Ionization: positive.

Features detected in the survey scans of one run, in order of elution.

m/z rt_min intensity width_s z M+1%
465.274 15.47 1.4e1 5 - -
186.983 15.47 5.7e1 37 - -
620.610 15.47 4.8e1 14 - -
574.524 15.47 3.7e1 9 - -
514.527 15.47 1.7e1 3 - -
631.592 15.47 1.6e1 3 - -
508.272 15.48 3.9e1 7 - -
526.528 15.48 3.5e1 9 - -
644.602 15.48 2.8e1 8 - -
645.607 15.48 1.9e1 5 - -
569.584 15.48 1.6e1 5 - -
548.519 15.49 4.1e1 5 - -
619.585 15.49 2.4e1 6 - -
617.584 15.49 1.7e1 5 - -
101.962 15.49 1.5e1 6 - -
554.559 15.50 5.8e1 19 - -
520.482 15.50 2.9e1 6 - -
337.278 15.50 2.6e1 8 - -
100.961 15.50 2.3e1 9 - -
651.651 15.50 2.2e1 6 - -
556.574 15.50 2.1e1 4 - -
509.470 15.50 1.9e1 6 - -
110.021 15.50 1.8e1 5 - -
702.681 15.50 1.6e1 4 - -
385.288 15.50 1.4e1 3 - -
510.492 15.51 4.6e1 13 - -
590.565 15.51 4.4e1 5 - -
541.199 15.51 4.1e1 4 - -
650.661 15.51 3.1e1 5 - -
528.546 15.51 1.9e1 5 - -
286.908 15.51 1.7e1 7 - -
558.505 15.51 1.6e1 5 - -
578.566 15.52 5.1e1 16 - -
594.589 15.52 5.1e1 15 1 54
101.509 15.52 3.6e1 5 - -
674.654 15.52 3.5e1 6 - -
628.570 15.52 3.1e1 6 - -
537.511 15.52 2.7e1 7 - -
661.641 15.52 1.9e1 6 - -
449.265 15.52 1.5e1 3 - -
485.296 15.53 2.6e1 5 - -
927.232 15.53 2.2e1 4 - -
391.285 15.53 1.5e1 8 - -
632.602 15.53 3.9e1 13 1 49
596.614 15.53 3.9e1 4 - -
648.638 15.53 3.3e1 7 - -
445.321 15.53 1.9e1 7 - -
618.586 15.54 4.2e1 8 - -
284.910 15.54 3.3e1 4 - -
660.619 15.54 2.8e1 3 - -
564.538 15.55 5.8e1 4 1 58
441.326 15.55 4.2e1 6 - -
618.599 15.55 3.7e1 6 - -
662.647 15.55 3.5e1 13 - -
551.524 15.55 2.5e1 4 - -
672.634 15.55 2.5e1 6 - -
629.582 15.55 2.2e1 3 - -
544.477 15.55 2.1e1 3 - -
110.018 15.55 2.0e1 5 - -
570.585 15.55 1.8e1 4 - -
509.492 15.55 1.7e1 4 - -
538.527 15.56 5.9e1 13 - -
582.586 15.56 3.6e1 8 - -
616.574 15.56 3.6e1 7 - -
577.559 15.56 3.0e1 5 - -
625.638 15.56 2.0e1 4 - -
535.495 15.56 1.7e1 5 - -
588.537 15.57 3.8e1 19 - -
621.602 15.57 2.6e1 5 - -
429.308 15.57 1.5e1 7 - -
604.572 15.58 4.4e1 5 - -
245.884 15.58 3.9e1 8 - -
690.668 15.58 2.9e1 6 - -
484.487 15.58 2.5e1 6 - -
182.192 15.58 2.3e1 12 - -
112.089 15.58 1.8e1 7 - -
507.468 15.58 1.4e1 6 - -
223.991 15.58 3.8e1 10 - -
114.017 15.58 1.8e1 11 - -
678.676 15.59 3.5e1 10 - -
607.591 15.59 3.1e1 8 - -
589.545 15.59 2.6e1 3 - -
581.582 15.59 2.4e1 8 - -
639.267 15.59 2.1e1 3 - -
704.698 15.59 1.8e1 4 - -
602.554 15.60 4.2e1 5 - -
596.591 15.60 3.6e1 3 - -
520.489 15.60 2.9e1 5 - -
670.622 15.60 2.3e1 7 - -
485.279 15.60 1.7e1 6 - -
117.962 15.60 1.6e1 9 - -
593.279 15.61 5.3e1 3 - -
182.965 15.61 4.8e1 24 - -
145.957 15.61 4.0e1 18 - -
595.595 15.61 3.5e1 14 - -
632.610 15.61 3.5e1 4 - -
553.554 15.61 3.4e1 10 - -
498.497 15.61 2.9e1 5 - -
531.263 15.61 1.5e1 6 - -
536.511 15.62 5.1e1 24 - -
624.636 15.62 3.7e1 4 - -
591.561 15.62 3.6e1 4 - -
508.480 15.62 3.4e1 5 - -
337.273 15.62 3.1e1 7 - -
555.557 15.62 1.9e1 4 - -
102.088 15.62 1.6e1 4 - -
650.648 15.63 4.2e1 9 - -
474.310 15.63 3.6e1 5 - -
577.533 15.63 3.2e1 5 - -
579.562 15.63 3.1e1 13 - -
482.472 15.63 2.6e1 4 - -
165.991 15.63 2.5e1 9 - -
401.285 15.63 2.5e1 5 - -
575.526 15.63 2.1e1 5 - -
587.513 15.63 2.0e1 3 - -
518.461 15.63 1.8e1 6 - -
499.512 15.63 1.7e1 4 - -
634.624 15.64 4.8e1 17 - -
522.498 15.64 4.4e1 13 - -
649.395 15.64 3.4e1 6 - -
634.412 15.64 2.6e1 3 - -
799.518 15.64 1.9e1 5 - -
340.355 15.64 1.5e1 4 - -
548.516 15.64 4.9e1 7 - -
284.912 15.64 3.4e1 11 - -
471.253 15.64 2.5e1 3 - -
690.696 15.64 2.2e1 3 - -
608.607 15.65 5.7e1 13 - -
604.583 15.65 4.6e1 6 - -
223.988 15.65 4.1e1 7 - -
317.209 15.65 3.2e1 5 - -
633.419 15.66 4.3e1 6 - -
660.640 15.66 3.4e1 4 - -
602.409 15.66 2.8e1 2 - -
467.284 15.66 2.7e1 6 - -
658.638 15.66 2.5e1 5 - -
181.121 15.66 2.3e1 4 - -
504.452 15.66 1.8e1 3 - -
521.480 15.66 1.6e1 6 - -
795.560 15.66 1.5e1 5 - -
578.567 15.67 6.7e1 6 - -
110.019 15.67 1.5e1 5 - -
580.568 15.68 5.2e1 5 - -
574.536 15.68 3.9e1 9 - -
662.666 15.68 3.6e1 4 - -
537.517 15.68 2.9e1 6 - -
570.582 15.68 2.2e1 5 - -
112.084 15.68 2.0e1 8 - -
568.579 15.69 6.0e1 10 - -
594.587 15.69 4.9e1 4 - -
145.953 15.69 4.1e1 7 - -
624.627 15.69 3.8e1 5 - -
563.520 15.69 2.8e1 5 - -
511.499 15.69 2.4e1 6 - -
523.505 15.69 2.3e1 4 - -
602.555 15.69 4.3e1 5 - -
603.553 15.69 3.2e1 5 - -
556.573 15.69 2.3e1 6 - -
716.700 15.69 2.3e1 2 - -
700.648 15.69 2.2e1 6 - -
508.268 15.69 1.5e1 5 - -
605.574 15.70 2.9e1 6 - -
549.512 15.70 2.7e1 6 - -
511.491 15.70 2.1e1 4 - -
927.258 15.70 1.8e1 6 - -
526.529 15.71 4.5e1 12 - -
385.356 15.71 4.1e1 6 - -
588.555 15.71 3.8e1 8 - -
422.286 15.71 1.7e1 6 - -
552.547 15.72 6.4e1 22 - -
538.535 15.72 6.2e1 12 1 47
531.402 15.72 5.1e1 5 - -
616.574 15.72 4.9e1 9 - -
630.597 15.72 3.5e1 5 - -
678.668 15.72 3.2e1 4 - -
482.466 15.72 2.9e1 4 - -
535.491 15.72 2.8e1 3 - -
471.243 15.72 2.1e1 5 - -
646.632 15.73 4.1e1 3 - -
600.548 15.73 3.2e1 5 - -
422.305 15.73 2.8e1 3 - -
609.603 15.73 2.5e1 3 - -
544.491 15.73 2.0e1 5 - -
562.526 15.74 5.8e1 8 - -
607.595 15.74 3.8e1 9 - -
534.511 15.74 3.4e1 2 - -
540.546 15.75 5.5e1 21 - -
612.637 15.75 2.4e1 5 - -
507.276 15.75 4.8e1 8 - -
112.518 15.75 4.5e1 23 - -
548.515 15.75 4.4e1 10 - -
635.637 15.75 2.8e1 5 - -
509.485 15.75 1.9e1 3 - -
569.571 15.76 2.4e1 5 - -
102.126 15.76 1.7e1 5 - -
593.575 15.77 4.5e1 6 - -
546.504 15.77 3.1e1 6 - -
692.670 15.77 2.3e1 4 - -
712.645 15.77 1.8e1 6 - -
365.270 15.78 6.7e1 7 - -
